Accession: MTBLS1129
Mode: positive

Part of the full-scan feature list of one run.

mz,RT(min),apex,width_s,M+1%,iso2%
272.200,5.55,1.7e4,4,21,-
459.378,5.55,6.8e3,3,29,-
256.168,5.55,4.8e3,3,-,-
518.323,5.57,6.6e3,3,30,-
440.337,5.58,6.9e3,3,32,-
239.966,5.58,8.1e3,107,-,-
455.387,5.59,9.0e3,3,-,-
346.309,5.60,4.6e3,3,-,-
426.262,5.61,1.3e4,3,-,-
382.316,5.62,1.4e4,3,22,-
175.133,5.62,7.7e3,3,-,-
237.002,5.62,4.6e3,2,-,-
487.281,5.62,4.9e3,2,-,-
468.530,5.63,2.8e4,2,-,-
552.261,5.63,2.3e4,3,27,6
262.637,5.63,1.7e4,3,-,-
569.250,5.63,7.5e3,3,29,-
450.295,5.63,6.7e3,3,-,-
396.312,5.63,5.9e3,3,-,-
295.608,5.63,1.3e4,3,28,-
254.641,5.63,5.4e3,3,-,-
287.621,5.63,4.8e3,3,-,-
758.568,5.63,4.3e3,35,-,-
263.198,5.64,1.1e4,3,-,-
476.276,5.65,4.6e3,3,31,-
627.532,5.65,4.6e3,27,44,-
452.275,5.66,7.3e3,3,24,-
236.999,5.66,5.3e3,3,-,-
311.256,5.66,4.9e3,3,-,-
350.254,5.66,4.5e3,6,33,-
540.306,5.67,8.6e3,3,28,-
602.275,5.67,4.8e3,3,33,-
278.638,5.68,2.5e4,3,7,-
229.269,5.68,6.7e3,3,-,-
542.323,5.69,1.2e4,3,23,-
255.945,5.69,1.0e4,11,-,-
711.462,5.69,7.1e3,3,41,-
266.280,5.71,5.3e3,3,-,-
322.270,5.72,3.4e4,3,17,-
284.292,5.72,1.9e4,2,13,-
282.583,5.72,9.5e3,2,-,-
252.269,5.72,1.7e4,3,19,-
337.102,5.73,8.2e3,1,-,-
149.059,5.74,1.3e4,3,13,-
236.999,5.75,5.1e3,19,-,-
512.333,5.76,6.3e3,3,-,-
445.339,5.76,4.9e3,4,32,-
245.615,5.77,1.4e4,3,23,-
474.258,5.77,1.2e4,3,24,-
410.265,5.77,1.1e4,3,22,-
434.265,5.77,9.1e3,3,24,-
311.257,5.77,8.4e3,3,22,-
374.319,5.77,5.5e3,3,24,-
447.180,5.78,1.5e4,3,20,-
242.285,5.78,1.5e4,3,17,-
490.224,5.78,1.1e4,3,23,-
258.653,5.80,2.0e4,3,-,-
457.235,5.80,8.6e3,3,24,-
494.727,5.80,2.3e4,2,-,-
595.267,5.80,1.5e4,3,25,-
275.644,5.80,1.4e4,6,27,-
300.625,5.80,9.4e3,3,25,-
457.230,5.80,8.3e3,3,25,-
317.111,5.80,7.7e3,4,63,-
601.279,5.80,6.5e3,3,29,-
494.845,5.80,6.4e3,2,38,-
177.954,5.80,6.0e3,18,-,-
257.634,5.80,4.4e3,3,-,-
308.617,5.81,2.4e4,5,32,-
258.650,5.81,2.0e4,3,40,-
513.298,5.81,1.7e4,3,56,-
476.312,5.81,1.2e4,3,25,-
532.278,5.81,1.1e4,3,28,10
562.300,5.81,6.2e3,4,41,26
258.278,5.81,9.0e3,2,22,-
304.298,5.82,1.4e4,3,21,-
260.638,5.83,6.7e3,3,-,-
272.933,5.83,6.3e3,8,-,-
482.321,5.83,2.8e4,4,22,-
255.193,5.83,2.3e4,3,-,-
482.326,5.84,2.9e4,3,22,-
502.294,5.84,1.7e4,8,26,24
277.236,5.85,7.7e3,3,-,-
322.292,5.85,7.2e3,3,25,-
343.245,5.86,2.6e4,3,16,-
321.262,5.86,1.4e4,3,-,-
511.156,5.86,1.3e4,3,27,-
527.133,5.86,7.0e3,3,28,-
325.198,5.86,4.5e3,3,-,-
284.295,5.86,1.1e4,3,19,-
255.945,5.86,8.8e3,7,-,-
302.306,5.87,3.4e4,3,19,-
279.233,5.87,5.6e3,3,-,-
337.273,5.88,1.4e4,3,24,-
605.549,5.88,5.7e3,104,-,-
185.114,5.88,5.6e3,13,-,-
478.294,5.88,2.9e4,3,22,5
415.353,5.88,1.1e4,3,24,-
258.650,5.89,8.4e3,3,-,-
473.196,5.89,5.2e3,3,-,-
